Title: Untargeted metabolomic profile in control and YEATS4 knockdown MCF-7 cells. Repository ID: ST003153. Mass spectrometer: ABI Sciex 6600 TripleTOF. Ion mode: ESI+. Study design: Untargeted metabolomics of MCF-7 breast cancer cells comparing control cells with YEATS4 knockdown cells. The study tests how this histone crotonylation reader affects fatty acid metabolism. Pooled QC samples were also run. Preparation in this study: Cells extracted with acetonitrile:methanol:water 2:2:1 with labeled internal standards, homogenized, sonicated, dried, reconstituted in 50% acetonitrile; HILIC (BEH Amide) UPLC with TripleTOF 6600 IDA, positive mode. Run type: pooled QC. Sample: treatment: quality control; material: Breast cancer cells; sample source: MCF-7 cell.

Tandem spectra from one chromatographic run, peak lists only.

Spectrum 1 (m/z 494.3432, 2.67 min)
# Dominant (>50%)
136.064
# Intermediate (15-50%)
184.082	268.116

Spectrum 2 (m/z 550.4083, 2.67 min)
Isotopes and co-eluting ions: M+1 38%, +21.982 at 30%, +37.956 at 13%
# Dominant (>50%)
104.110	184.080	550.410
# Minor (<15%)
60.081	86.097	123.119	166.065	221.094	258.125	367.325	378.802	402.453	510.374	532.383

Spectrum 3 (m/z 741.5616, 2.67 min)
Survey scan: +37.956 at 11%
# Dominant (>50%)
741.558
# Intermediate (15-50%)
682.489
# Minor (<15%)
86.099	104.107	162.959	165.969	174.018	184.080	432.393	532.396	550.397	558.491	600.540	681.461

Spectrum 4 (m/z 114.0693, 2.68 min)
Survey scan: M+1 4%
# Dominant (>50%)
44.052
# Minor (<15%)
43.031

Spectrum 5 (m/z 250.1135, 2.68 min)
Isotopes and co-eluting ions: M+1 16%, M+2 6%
# Dominant (>50%)
114.070
# Minor (<15%)
44.051	86.073

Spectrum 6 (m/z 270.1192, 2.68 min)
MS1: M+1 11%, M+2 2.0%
# Dominant (>50%)
136.066
# Minor (<15%)
119.038	137.068	138.067

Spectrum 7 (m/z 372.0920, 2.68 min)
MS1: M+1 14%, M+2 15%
# Dominant (>50%)
136.064
# Intermediate (15-50%)
137.069
# Minor (<15%)
112.054	138.067	191.029

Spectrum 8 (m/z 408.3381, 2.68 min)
# Dominant (>50%)
86.098	125.004	408.342
# Intermediate (15-50%)
136.064	184.080
# Minor (<15%)
45.025	57.893	60.080	112.054	137.069	149.026	150.086	166.063	191.025

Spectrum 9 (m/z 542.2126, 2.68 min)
# Dominant (>50%)
136.064	407.147
# Intermediate (15-50%)
389.137	408.336
# Minor (<15%)
86.099	104.110	125.007	169.978	184.080	199.914	230.993	248.889	275.102	349.144

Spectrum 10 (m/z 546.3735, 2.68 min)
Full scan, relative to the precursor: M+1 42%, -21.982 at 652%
# Dominant (>50%)
104.110	487.305	546.379
# Minor (<15%)
86.099	136.068	146.986	184.080	268.123	268.971	279.102	407.153

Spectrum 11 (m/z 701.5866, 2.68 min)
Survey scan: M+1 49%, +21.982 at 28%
# Dominant (>50%)
184.080
# Minor (<15%)
701.591

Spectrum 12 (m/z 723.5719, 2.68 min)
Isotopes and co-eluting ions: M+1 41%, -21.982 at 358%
# Dominant (>50%)
184.080
# Intermediate (15-50%)
664.490	703.603	723.578
# Minor (<15%)
86.095	540.488	685.606

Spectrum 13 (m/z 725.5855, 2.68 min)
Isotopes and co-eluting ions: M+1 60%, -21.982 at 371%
# Dominant (>50%)
725.591
# Intermediate (15-50%)
666.510
# Minor (<15%)
72.887	84.887	86.095	101.136	117.138	132.928	146.985	540.491	542.516	664.501	723.336	723.589

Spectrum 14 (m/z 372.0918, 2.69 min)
# Dominant (>50%)
136.066
# Minor (<15%)
112.057	119.038	191.023	193.004	372.095

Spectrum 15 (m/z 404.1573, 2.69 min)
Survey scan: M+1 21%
# Dominant (>50%)
136.066
# Intermediate (15-50%)
268.116

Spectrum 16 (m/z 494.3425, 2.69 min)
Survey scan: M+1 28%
# Dominant (>50%)
136.066
# Intermediate (15-50%)
184.080	268.119

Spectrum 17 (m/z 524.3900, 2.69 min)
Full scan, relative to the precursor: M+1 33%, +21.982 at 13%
# Dominant (>50%)
104.110	184.080	524.394
# Minor (<15%)
86.098	185.082	186.083	341.313	506.378

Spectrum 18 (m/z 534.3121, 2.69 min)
# Dominant (>50%)
524.394
# Intermediate (15-50%)
104.110	184.076	506.378
# Minor (<15%)
86.095	136.069	258.121	341.326	475.238	534.308

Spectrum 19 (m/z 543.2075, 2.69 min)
# Dominant (>50%)
136.068	408.151
# Intermediate (15-50%)
390.141
# Minor (<15%)
276.102	350.139	543.213

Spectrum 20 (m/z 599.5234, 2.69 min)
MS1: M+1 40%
# Dominant (>50%)
408.149
# Intermediate (15-50%)
136.066	313.290
# Minor (<15%)
43.017	85.106	95.088	123.121	128.015	133.105	147.121	184.083	203.192	501.724	543.194

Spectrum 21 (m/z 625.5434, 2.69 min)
# Dominant (>50%)
625.547
# Intermediate (15-50%)
339.306
# Minor (<15%)
57.073	71.088	79.057	81.079	105.074	107.092	109.101	111.119	133.105	203.184	265.257	269.233

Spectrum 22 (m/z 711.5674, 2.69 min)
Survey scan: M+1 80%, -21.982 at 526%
# Dominant (>50%)
711.569
# Intermediate (15-50%)
336.070	338.065	340.055	652.503
# Minor (<15%)
86.099	104.939	283.060	339.303	389.087	391.060	393.064	528.502	625.568

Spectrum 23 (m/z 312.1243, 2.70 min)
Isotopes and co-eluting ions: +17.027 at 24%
# Dominant (>50%)
136.069
# Minor (<15%)
101.041	113.045	141.045	188.837	285.147

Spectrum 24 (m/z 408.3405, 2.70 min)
# Dominant (>50%)
408.338
# Intermediate (15-50%)
60.082	86.099	125.004	136.067	184.079
# Minor (<15%)
71.079	76.043	89.017	95.077	98.991	112.055	113.044	166.072

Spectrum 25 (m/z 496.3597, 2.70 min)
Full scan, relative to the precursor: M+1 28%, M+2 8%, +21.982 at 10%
# Dominant (>50%)
104.110	184.081
# Intermediate (15-50%)
496.361
# Minor (<15%)
60.082	86.099	125.002	258.120	313.290	478.349

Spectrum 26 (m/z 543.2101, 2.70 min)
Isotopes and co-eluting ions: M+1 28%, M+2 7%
# Dominant (>50%)
136.066	408.151
# Intermediate (15-50%)
104.111	184.081	496.368
# Minor (<15%)
276.100	350.142	360.123	390.143	478.340	543.216

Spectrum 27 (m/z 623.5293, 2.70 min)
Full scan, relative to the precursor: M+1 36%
# Dominant (>50%)
136.066	408.159	623.523
# Minor (<15%)
65.009	121.103	159.121	161.140	201.173	239.246	276.100	294.115	339.308	350.147	390.129

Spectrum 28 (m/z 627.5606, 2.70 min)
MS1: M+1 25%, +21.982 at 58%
# Dominant (>50%)
627.551
# Intermediate (15-50%)
341.325	623.523
# Minor (<15%)
57.072	67.058	71.082	79.054	81.071	107.092	119.087	161.138	177.174	339.326	395.329

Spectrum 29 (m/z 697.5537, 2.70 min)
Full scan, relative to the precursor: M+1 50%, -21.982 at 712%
# Dominant (>50%)
638.484	697.557
# Minor (<15%)
86.098	184.081	468.199	514.487	689.592

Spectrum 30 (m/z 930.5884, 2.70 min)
# Dominant (>50%)
268.116	697.564
# Intermediate (15-50%)
653.572	930.597
# Minor (<15%)
136.059	200.126	211.932	223.888	266.755	340.308	514.471	638.481	651.587	652.563

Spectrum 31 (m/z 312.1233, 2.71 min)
# Dominant (>50%)
136.067
# Minor (<15%)
141.041	159.054	312.124

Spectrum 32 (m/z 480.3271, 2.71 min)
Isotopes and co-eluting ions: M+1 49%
# Dominant (>50%)
339.300
# Minor (<15%)
44.051	69.071	104.110	125.004	135.121	181.028	184.079	247.250	265.261	308.302

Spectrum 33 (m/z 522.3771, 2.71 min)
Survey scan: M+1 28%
# Dominant (>50%)
104.110	184.079	522.374
# Minor (<15%)
86.101	504.371

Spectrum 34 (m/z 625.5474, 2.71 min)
# Dominant (>50%)
522.378	625.539
# Intermediate (15-50%)
104.111	184.079	339.308	504.362
# Minor (<15%)
86.099	91.057	95.087	105.073	119.089	133.105	203.188	265.263

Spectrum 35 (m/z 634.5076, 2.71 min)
# Dominant (>50%)
634.503
# Intermediate (15-50%)
104.108	184.077	625.536
# Minor (<15%)
40.021	86.102	128.837	171.123	248.779	253.083	343.280	459.268	518.341	616.500

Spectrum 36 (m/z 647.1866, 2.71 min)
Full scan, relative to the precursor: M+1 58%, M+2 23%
# Dominant (>50%)
136.066	512.124
# Intermediate (15-50%)
184.081	647.182
# Minor (<15%)
137.064	269.974	494.110	511.126	529.888	561.337	634.503

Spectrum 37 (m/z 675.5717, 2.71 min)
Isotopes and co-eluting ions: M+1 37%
# Dominant (>50%)
184.079
# Minor (<15%)
675.570

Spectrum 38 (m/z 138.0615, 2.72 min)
# Dominant (>50%)
111.043	120.041
# Intermediate (15-50%)
55.031	82.042	83.045	95.044	110.039
# Minor (<15%)
56.034	67.031	68.034	92.028	93.031	94.045	121.026

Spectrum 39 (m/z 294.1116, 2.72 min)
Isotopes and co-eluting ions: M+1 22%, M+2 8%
# Dominant (>50%)
136.066
# Minor (<15%)
111.041	113.041	120.041	137.064	138.056	161.100

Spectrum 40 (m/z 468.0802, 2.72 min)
# Dominant (>50%)
184.077
# Intermediate (15-50%)
136.064
# Minor (<15%)
86.097	104.113

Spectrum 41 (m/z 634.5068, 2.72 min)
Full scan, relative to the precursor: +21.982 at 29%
# Dominant (>50%)
104.110	634.502
# Intermediate (15-50%)
184.077
# Minor (<15%)
143.888	153.859	153.960	258.120	367.335	370.661	490.352	508.362	518.338	598.223	616.493

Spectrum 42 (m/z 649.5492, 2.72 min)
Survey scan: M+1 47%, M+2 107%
# Dominant (>50%)
649.547
# Minor (<15%)
67.058	69.070	81.073	83.086	91.055	93.073	95.092	107.092	136.067	184.077	247.243	265.261	634.498

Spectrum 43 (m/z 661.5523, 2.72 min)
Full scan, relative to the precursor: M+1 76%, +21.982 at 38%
# Dominant (>50%)
184.079
# Minor (<15%)
86.100	649.543	661.558

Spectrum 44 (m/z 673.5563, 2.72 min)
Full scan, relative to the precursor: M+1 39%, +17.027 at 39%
# Dominant (>50%)
184.079
# Minor (<15%)
47.008	86.099	104.105	136.067	532.213	673.547

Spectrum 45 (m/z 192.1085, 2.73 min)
# Dominant (>50%)
103.060
# Intermediate (15-50%)
67.010	77.968	91.052	93.054	97.011	105.076	111.882	119.043	120.092	120.833	139.099	140.980	147.040

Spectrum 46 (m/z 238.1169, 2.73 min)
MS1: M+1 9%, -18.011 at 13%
# Dominant (>50%)
120.084
# Minor (<15%)
103.056

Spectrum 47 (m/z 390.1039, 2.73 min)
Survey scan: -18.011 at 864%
# Dominant (>50%)
120.083	136.067
# Minor (<15%)
93.073	97.029	103.058	131.050	137.064	179.029	209.942	210.192	237.033	390.107

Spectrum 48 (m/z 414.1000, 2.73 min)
# Dominant (>50%)
136.067
# Minor (<15%)
63.095	67.937	84.045	88.992	97.037	129.053	130.060	137.076	141.161	147.085	204.072	211.212	396.016

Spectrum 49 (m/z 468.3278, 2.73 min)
# Dominant (>50%)
184.081
# Minor (<15%)
86.097	136.067

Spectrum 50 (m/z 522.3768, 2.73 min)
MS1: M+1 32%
# Dominant (>50%)
104.110	184.079	522.380
# Minor (<15%)
86.099	339.300	478.342	496.355	504.361

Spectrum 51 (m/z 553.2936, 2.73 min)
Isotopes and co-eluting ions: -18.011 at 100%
# Dominant (>50%)
522.374
# Intermediate (15-50%)
104.111	184.079
# Minor (<15%)
86.103	120.088	258.113	321.131	339.305	504.377

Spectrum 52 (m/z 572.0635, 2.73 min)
# Dominant (>50%)
136.066
# Intermediate (15-50%)
572.062
# Minor (<15%)
104.113	137.074	184.138	190.136	202.975	205.949	262.057	298.309	318.019	362.142	382.978	440.018

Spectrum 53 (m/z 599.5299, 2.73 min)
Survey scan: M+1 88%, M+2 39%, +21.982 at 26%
# Dominant (>50%)
313.285	599.527
# Intermediate (15-50%)
136.066	269.237
# Minor (<15%)
71.087	95.087	104.111	119.089	127.127	131.087	135.125	239.243	361.086	506.251

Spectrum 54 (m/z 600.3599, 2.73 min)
# Dominant (>50%)
600.356
# Intermediate (15-50%)
99.030	104.113	262.068	313.287	314.298	362.094
# Minor (<15%)
46.979	121.109	121.907	134.951	137.994	142.892	168.026

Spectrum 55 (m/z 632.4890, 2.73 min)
# Dominant (>50%)
632.496
# Intermediate (15-50%)
104.110	184.083	600.353	600.539	614.477
# Minor (<15%)
136.069	143.986	148.959	156.132	163.000	173.979	189.147	193.834

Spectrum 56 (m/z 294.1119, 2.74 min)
# Dominant (>50%)
136.067
# Minor (<15%)
113.051	115.021	119.039	137.071

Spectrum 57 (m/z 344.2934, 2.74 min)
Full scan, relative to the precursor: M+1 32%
# Dominant (>50%)
85.031
# Minor (<15%)
43.016	43.959	57.072	60.081	67.061	71.088	86.099	98.986	136.064	144.107	285.210	327.100	344.296

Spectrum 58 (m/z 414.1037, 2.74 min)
# Dominant (>50%)
136.067
# Minor (<15%)
48.903	49.023	57.071	75.060	84.046	85.029	130.055	134.158	147.080	169.063	187.077	294.105	309.980

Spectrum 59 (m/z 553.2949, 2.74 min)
# Dominant (>50%)
510.379
# Intermediate (15-50%)
104.108	120.088	136.067	184.075	233.157	321.139	492.374
# Minor (<15%)
42.953	86.099	97.033	134.940	220.273	535.262

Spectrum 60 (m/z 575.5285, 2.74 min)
# Dominant (>50%)
575.522
# Intermediate (15-50%)
184.085	262.057
# Minor (<15%)
57.071	81.072	95.089	97.103	104.111	105.111	109.149	136.070	263.052	487.856	553.320

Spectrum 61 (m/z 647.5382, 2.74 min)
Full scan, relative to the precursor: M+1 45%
# Dominant (>50%)
184.081
# Intermediate (15-50%)
136.067	512.124	647.531
# Minor (<15%)
86.100	137.071	319.190	368.260	505.884	513.132	575.330	575.533

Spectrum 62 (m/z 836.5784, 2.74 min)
# Dominant (>50%)
651.565
# Minor (<15%)
59.018	161.797	184.083	206.046	398.279	400.301	576.531	684.213	705.040	823.149

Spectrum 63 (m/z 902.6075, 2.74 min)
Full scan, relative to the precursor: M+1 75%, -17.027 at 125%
# Dominant (>50%)
625.538
# Minor (<15%)
76.935	177.114	312.273	317.958	339.295	394.298	603.542	612.364	623.540	624.512	627.568	651.572	836.635

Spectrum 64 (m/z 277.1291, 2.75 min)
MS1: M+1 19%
# Dominant (>50%)
159.101
# Intermediate (15-50%)
100.042	130.074	132.090	142.073	146.067	168.092	170.067	188.082	231.121
# Minor (<15%)
45.973	76.048	88.027	115.042

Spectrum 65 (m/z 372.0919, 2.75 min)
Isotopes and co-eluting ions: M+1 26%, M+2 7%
# Dominant (>50%)
136.065
# Minor (<15%)
191.027

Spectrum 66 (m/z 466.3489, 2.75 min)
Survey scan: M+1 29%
# Dominant (>50%)
136.067	184.077
# Intermediate (15-50%)
44.048	104.114	166.068	240.103	294.337	325.277
# Minor (<15%)
73.030	86.100	155.019	181.026	198.060	312.335

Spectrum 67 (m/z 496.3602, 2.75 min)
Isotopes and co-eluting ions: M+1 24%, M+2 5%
# Dominant (>50%)
104.110	184.081	496.361
# Minor (<15%)
86.099	478.348

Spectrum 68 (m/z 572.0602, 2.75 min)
# Dominant (>50%)
136.067
# Intermediate (15-50%)
520.362	572.065
# Minor (<15%)
104.110	141.048	142.910	184.083	262.059	304.960	340.961	398.686	400.976	476.070	554.061

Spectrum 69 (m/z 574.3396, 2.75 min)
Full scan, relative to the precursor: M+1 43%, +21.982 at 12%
# Dominant (>50%)
574.346
# Intermediate (15-50%)
262.063
# Minor (<15%)
86.099	96.864	104.112	136.064	137.066	182.090	313.284	501.116	516.337	556.320	572.062	572.327

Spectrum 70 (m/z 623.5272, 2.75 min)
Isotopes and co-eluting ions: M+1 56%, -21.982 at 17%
# Dominant (>50%)
623.526
# Minor (<15%)
43.019	67.054	71.086	81.075	95.087	119.087	123.120	136.065	145.104	239.241	313.289	339.302	574.350

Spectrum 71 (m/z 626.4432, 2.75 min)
# Dominant (>50%)
104.111	623.533
# Intermediate (15-50%)
107.087	184.083	203.189	339.300	340.310	362.096	608.434
# Minor (<15%)
81.072	83.091	91.053	95.087	105.068

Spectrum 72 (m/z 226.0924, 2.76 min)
# Dominant (>50%)
112.053
# Intermediate (15-50%)
79.054	94.043	95.026	107.058
# Minor (<15%)
69.034	70.066	77.039	82.026	84.043	93.068	102.947	120.041	123.061

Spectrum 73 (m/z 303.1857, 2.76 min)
# Dominant (>50%)
240.151
# Intermediate (15-50%)
95.087	97.019	135.129	145.101	182.156	223.128	224.172	258.163
# Minor (<15%)
49.900	55.057	59.001	64.904	67.054

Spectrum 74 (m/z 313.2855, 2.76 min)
# Dominant (>50%)
136.067	137.064
# Intermediate (15-50%)
43.017	57.030	70.066	72.088	76.028	91.059	93.938	102.078	119.096	143.125	149.026	240.144

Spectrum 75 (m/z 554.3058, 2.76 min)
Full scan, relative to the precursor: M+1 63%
# Dominant (>50%)
104.108
# Intermediate (15-50%)
136.066
# Minor (<15%)
130.114	132.941	137.064	140.168	151.036	173.908	179.989	184.091	242.027	518.767	536.300	554.313

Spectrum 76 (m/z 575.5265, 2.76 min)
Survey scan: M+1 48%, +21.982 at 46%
# Dominant (>50%)
575.526
# Intermediate (15-50%)
262.057
# Minor (<15%)
67.056	83.088	95.092	104.114	113.097	121.106	125.137	135.125	184.085	263.063	265.260	557.318

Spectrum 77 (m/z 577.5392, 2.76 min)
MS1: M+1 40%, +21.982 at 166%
# Dominant (>50%)
577.540
# Intermediate (15-50%)
575.519
# Minor (<15%)
71.085	111.124	119.012	121.106	125.135	135.126	136.066	149.988	262.059	265.260	489.167	575.344

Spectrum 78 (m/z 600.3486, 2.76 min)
# Dominant (>50%)
104.110	184.075	262.057	313.284	314.283	362.099	577.534
# Intermediate (15-50%)
133.103	136.064	203.187	285.014	344.090
# Minor (<15%)
131.071	134.001

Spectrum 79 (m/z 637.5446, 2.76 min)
# Dominant (>50%)
637.553
# Intermediate (15-50%)
510.404	600.342	600.532
# Minor (<15%)
67.015	74.009	75.995	81.072	87.109	104.110	109.108	136.064	144.188	157.870

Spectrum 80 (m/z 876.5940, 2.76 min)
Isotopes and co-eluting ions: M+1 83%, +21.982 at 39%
# Dominant (>50%)
599.523	760.601
# Intermediate (15-50%)
184.077
# Minor (<15%)
187.237	213.245	218.914	224.048	231.771	253.935	270.047	297.111	575.533	777.829	859.574

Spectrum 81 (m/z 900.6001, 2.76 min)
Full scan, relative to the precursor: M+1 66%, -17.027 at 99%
# Dominant (>50%)
623.530
# Intermediate (15-50%)
599.513
# Minor (<15%)
123.122	194.004	214.900	295.227	313.294	328.290	337.310	505.802	601.538	727.604	813.537	876.442

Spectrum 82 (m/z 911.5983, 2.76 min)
# Dominant (>50%)
651.550
# Intermediate (15-50%)
220.230	341.330	382.101	478.284	623.540	726.592
# Minor (<15%)
130.925	155.075	157.875	164.909	176.063	190.778	234.132

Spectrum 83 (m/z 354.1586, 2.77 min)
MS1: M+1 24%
# Dominant (>50%)
130.066	150.060	152.081	163.092	225.097	249.110	275.124	281.145	293.147	310.171
# Intermediate (15-50%)
75.055	93.073	113.846	131.057

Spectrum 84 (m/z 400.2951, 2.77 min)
# Dominant (>50%)
87.055	133.061
# Intermediate (15-50%)
46.011	85.093	95.089	97.081	102.947	110.868	112.900	136.066	152.073	156.072	173.059	183.087

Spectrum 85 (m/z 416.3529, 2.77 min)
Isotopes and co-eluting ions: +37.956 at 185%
# Dominant (>50%)
85.029	136.067
# Intermediate (15-50%)
145.048	199.024
# Minor (<15%)
45.910	60.077	71.087	99.010	103.040	117.883	129.058	137.076	143.118	154.018

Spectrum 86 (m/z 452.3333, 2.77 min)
# Dominant (>50%)
311.268	452.331
# Intermediate (15-50%)
104.111
# Minor (<15%)
44.050	60.085	86.098	139.118	181.030	184.077	219.211	237.235	240.105	280.312	328.968

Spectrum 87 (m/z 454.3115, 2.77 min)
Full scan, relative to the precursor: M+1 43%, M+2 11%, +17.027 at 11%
# Dominant (>50%)
313.282
# Intermediate (15-50%)
311.273
# Minor (<15%)
44.051	57.038	71.087	85.102	95.093	106.115	137.135	257.249	356.956	436.120	452.322	454.318

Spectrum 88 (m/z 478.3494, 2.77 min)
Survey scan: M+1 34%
# Dominant (>50%)
337.286	478.345
# Intermediate (15-50%)
86.100	296.724	313.284	419.284	435.783	454.150
# Minor (<15%)
66.957	71.055	80.951	81.071	123.117	125.007

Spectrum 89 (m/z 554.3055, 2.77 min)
# Dominant (>50%)
104.108
# Intermediate (15-50%)
478.355
# Minor (<15%)
46.001	91.082	96.925	131.026	136.064	242.027	355.076	419.275	457.234	496.373	518.296	554.306

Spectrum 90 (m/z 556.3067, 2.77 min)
# Dominant (>50%)
104.111	415.334
# Intermediate (15-50%)
184.079	244.023	520.294
# Minor (<15%)
89.079	95.089	98.063	105.110	119.093	133.089	136.064	153.022	154.046

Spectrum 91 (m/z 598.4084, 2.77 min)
# Dominant (>50%)
104.107	184.079	598.412
# Intermediate (15-50%)
136.069	362.091	540.261	580.401
# Minor (<15%)
80.951	86.097	96.044	104.864	201.963	240.253	457.222
